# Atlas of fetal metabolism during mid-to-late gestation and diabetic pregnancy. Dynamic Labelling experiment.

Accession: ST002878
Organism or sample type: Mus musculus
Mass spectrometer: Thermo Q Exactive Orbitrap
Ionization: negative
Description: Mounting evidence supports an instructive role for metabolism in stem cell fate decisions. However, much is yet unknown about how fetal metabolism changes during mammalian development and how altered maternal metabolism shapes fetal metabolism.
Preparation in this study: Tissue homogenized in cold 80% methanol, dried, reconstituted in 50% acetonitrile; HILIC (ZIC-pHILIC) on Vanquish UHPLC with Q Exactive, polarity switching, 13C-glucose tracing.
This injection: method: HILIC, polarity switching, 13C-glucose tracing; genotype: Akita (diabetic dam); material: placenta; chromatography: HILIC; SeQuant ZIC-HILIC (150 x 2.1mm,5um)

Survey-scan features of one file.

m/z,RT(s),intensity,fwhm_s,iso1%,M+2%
286.9111,1115,3.6e4,82,-,-
94.9823,1115,2.0e4,69,-,-
398.8389,1115,1.1e4,26,-,-
394.8583,1118,1.5e4,95,-,-
158.0709,1118,1.4e4,69,-,-
392.8620,1135,1.0e5,473,-,-
99.0550,1135,1.4e4,62,-,-
377.8409,1135,1.4e4,20,-,-
259.9198,1135,1.1e4,26,-,-
199.0964,1138,1.7e4,768,-,-
117.0543,1138,1.1e4,36,-,-
370.8508,1141,2.0e4,473,-,-
192.0219,1141,1.5e4,156,-,-
118.0495,1141,1.2e4,26,-,-
149.0594,1145,1.4e4,42,-,-
192.0402,1145,1.3e4,19,-,-
496.8347,1148,2.3e4,450,-,-
276.9430,1148,1.5e4,223,-,-
276.9256,1148,1.3e4,79,-,-
216.9331,1148,1.0e4,32,-,-
291.1991,1151,1.6e4,605,-,-
158.0458,1151,1.4e4,72,-,-
154.0495,1151,1.4e4,55,-,-
418.8583,1151,1.2e4,26,-,-
330.9204,1154,6.0e4,363,-,-
448.8695,1154,4.5e4,274,-,-
214.9254,1154,2.5e4,366,-,-
337.8661,1154,2.2e4,483,-,-
492.8619,1154,1.3e4,39,-,-
207.0510,1154,1.3e4,42,-,-
188.0340,1157,4.6e4,660,-,-
409.8965,1157,2.1e4,153,-,-
354.9201,1157,1.6e4,284,-,-
343.0622,1157,1.6e4,160,-,-
588.8515,1157,1.6e4,49,-,-
740.8033,1157,1.2e4,39,-,-
343.9935,1161,4.3e4,32,-,-
291.0826,1161,2.5e4,124,-,-
393.8614,1161,2.3e4,397,-,-
470.8515,1161,2.1e4,264,-,-
